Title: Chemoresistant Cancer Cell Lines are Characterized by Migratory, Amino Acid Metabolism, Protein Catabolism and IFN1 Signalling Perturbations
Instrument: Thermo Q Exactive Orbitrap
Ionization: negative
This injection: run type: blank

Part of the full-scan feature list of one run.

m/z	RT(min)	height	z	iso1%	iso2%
96.9694	22.93	2.1e6	-	-	-
100.9854	22.93	8.3e5	-	-	-
94.9804	23.52	1.3e6	-	-	-
96.9694	23.66	1.9e6	-	-	-
94.9804	23.77	1.3e6	-	-	-
96.9694	23.96	1.8e6	-	-	-
96.9694	24.28	1.7e6	-	-	-
96.9694	24.60	1.7e6	-	-	-
96.9694	25.58	1.2e6	-	-	-
94.9804	26.49	9.4e5	-	-	-
170.8330	27.00	6.4e6	-	-	-
223.7979	27.00	5.2e6	1	1	55
172.8303	27.00	5.1e6	-	-	-
168.8360	27.00	4.1e6	-	-	-
172.9577	27.00	4.0e6	-	-	-
221.8002	27.00	3.5e6	-	-	-
310.7328	27.00	2.3e6	-	-	-
174.8280	27.00	2.1e6	-	-	-
316.7259	27.00	1.5e6	-	-	-
293.1755	27.00	1.4e6	1	19	-
127.8971	27.00	1.1e6	-	-	-
197.8519	27.00	1.0e6	-	-	-
214.8323	27.02	8.9e6	1	2	40
212.8344	27.02	7.3e6	1	2	-
123.9018	27.02	7.0e6	1	1	72
312.7306	27.02	4.4e6	1	2	83
208.9343	27.02	2.3e6	-	-	-
401.6629	27.02	1.4e6	-	-	-
403.6608	27.02	1.3e6	1	5	50
170.9966	27.02	1.1e6	-	-	-
210.9312	27.02	9.6e5	-	-	-
169.8338	27.05	3.3e6	-	-	-
167.8364	27.05	2.4e6	-	-	-
171.8312	27.05	1.7e6	-	-	-
96.9694	27.06	4.5e6	-	-	-
303.7649	27.06	4.1e6	1	4	62
301.7669	27.06	2.5e6	1	4	-
392.6975	27.06	1.5e6	1	6	92
171.1388	27.06	9.4e5	-	-	-
94.9804	27.09	3.0e7	1	0	3
174.9466	27.09	1.7e6	-	-	-
328.9245	27.09	1.7e6	-	-	-
406.9015	27.09	1.7e6	1	19	-
95.9800	27.09	1.7e6	-	-	-
250.9473	27.11	1.9e6	-	-	-
172.9699	27.11	1.8e6	-	-	-
96.9694	27.12	6.9e6	-	-	-
306.0762	27.12	9.2e5	1	13	-
308.0570	27.12	8.9e5	-	-	-
94.9927	27.16	2.5e6	-	-	-
166.0540	27.17	1.2e7	-	-	-
114.9360	27.23	2.7e7	1	3	52
203.8686	27.23	1.7e7	1	3	-
292.8012	27.23	5.3e6	-	-	-
207.8650	27.23	3.9e6	1	3	-
296.7975	27.23	3.0e6	-	-	-
205.8668	27.28	1.6e7	1	3	-
294.7993	27.28	7.0e6	-	-	-
775.4731	27.29	1.1e6	-	-	-
199.1701	27.32	2.0e7	1	13	1
549.3049	27.32	1.6e6	1	32	-
288.1559	27.32	1.4e6	-	-	-
741.5025	27.35	3.7e6	1	19	-
679.5014	27.35	2.0e6	1	17	-
221.1545	27.35	1.5e6	-	-	-
292.1914	27.35	1.2e6	-	-	-
381.2026	27.37	2.4e6	1	20	-
235.1700	27.37	2.2e6	-	-	-
235.1211	27.37	1.6e6	-	-	-
237.1241	27.37	1.4e6	-	-	-
286.2382	27.37	1.2e6	-	-	-
242.2204	27.37	9.6e5	-	-	-
283.2638	27.38	8.1e6	-	-	-
514.3290	27.40	2.0e7	1	23	-
189.1313	27.40	1.2e6	-	-	-
739.4964	27.41	3.0e7	1	44	-
452.3313	27.41	1.2e7	-	-	-
383.7317	27.41	2.4e6	-	-	-
269.2482	27.41	1.8e6	-	-	-
512.3442	27.41	1.5e6	-	-	-
182.0093	27.41	1.3e6	-	-	-
286.1769	27.41	1.0e6	-	-	-
385.7302	27.43	1.5e6	-	-	-
297.2430	27.43	9.1e5	-	-	-
213.1857	27.44	2.0e6	1	20	-
474.6622	27.44	1.0e6	-	-	-
472.6642	27.44	1.0e6	-	-	-
353.1996	27.46	1.9e6	-	-	-
381.7337	27.46	1.4e6	-	-	-
225.1605	27.47	5.4e7	1	13	1
513.3282	27.47	4.9e7	-	-	-
227.2013	27.47	4.5e7	1	16	1
451.3279	27.47	4.3e7	-	-	-
677.4950	27.47	1.7e7	1	43	-
284.2674	27.47	1.7e6	-	-	-
219.8635	27.47	1.4e6	-	-	-
397.2257	27.47	1.3e6	1	24	-
281.2483	27.47	1.0e6	-	-	-
309.1736	27.49	2.7e6	1	20	25
241.2170	27.50	5.0e6	-	-	-
130.9309	27.50	1.4e6	-	-	-
255.2326	27.52	3.7e7	1	17	-
265.1475	27.52	4.9e6	-	-	-
453.3340	27.52	2.0e6	-	-	-
717.4833	27.52	1.5e6	1	49	-
487.3051	27.53	2.2e6	-	-	-
489.3022	27.53	8.5e5	1	32	15
151.0398	27.55	9.5e5	-	-	-
221.8617	27.56	1.3e6	-	-	-
105.9357	27.58	3.6e6	-	-	-
285.7990	27.61	1.7e6	-	-	-
283.8009	27.61	1.2e6	-	-	-
105.9357	27.63	3.3e6	-	-	-
136.8626	27.70	9.6e5	-	-	-
134.8651	27.72	2.3e6	-	-	-
132.8676	27.72	2.2e6	-	-	-
96.9353	27.76	9.0e5	-	-	-
232.7635	27.81	1.2e6	-	-	-
96.9353	27.82	1.2e6	-	-	-
314.7284	27.82	1.0e6	-	-	-
105.9357	27.87	3.2e6	-	-	-
96.9354	27.95	4.3e6	-	-	-
96.9353	28.01	5.5e6	-	-	-
383.6970	28.07	4.4e6	1	5	89
381.6991	28.07	2.1e6	1	4	-
387.6931	28.07	1.7e6	-	-	-
312.7306	28.07	1.3e6	-	-	-
96.9353	28.24	9.5e6	-	-	-
96.9353	28.47	1.3e7	-	-	-
210.8631	28.76	1.5e6	-	-	-
176.8676	28.80	5.9e6	-	-	-
256.7999	28.82	1.8e6	-	-	-
180.8640	28.88	1.3e6	-	-	-
96.9354	28.91	1.8e7	-	-	-
98.9336	28.91	8.6e6	-	-	-
212.8614	28.92	1.3e6	-	-	-
260.7959	28.94	1.1e6	-	-	-
178.8658	28.95	5.3e6	-	-	-
338.7304	29.00	8.4e5	-	-	-
258.7980	29.03	2.5e6	-	-	-
250.8169	29.03	9.2e5	-	-	-
96.9354	29.08	1.7e7	-	-	-
230.8530	29.14	5.3e6	-	-	-
141.9204	29.14	2.3e6	-	-	-
234.8493	29.14	1.2e6	-	-	-
232.8511	29.23	4.7e6	-	-	-
321.7836	29.43	8.8e5	-	-	-
96.9354	29.44	1.5e7	-	-	-
186.9054	29.72	9.5e5	-	-	-
98.9336	30.26	5.3e6	-	-	-
96.9353	30.51	9.4e6	-	-	-
98.9336	30.54	4.7e6	-	-	-
96.9353	30.92	9.1e6	-	-	-
96.9354	30.99	8.8e6	-	-	-
96.9354	31.25	8.2e6	-	-	-
96.9354	31.42	8.1e6	-	-	-
96.9354	31.74	7.7e6	-	-	-
96.9354	31.81	7.8e6	-	-	-
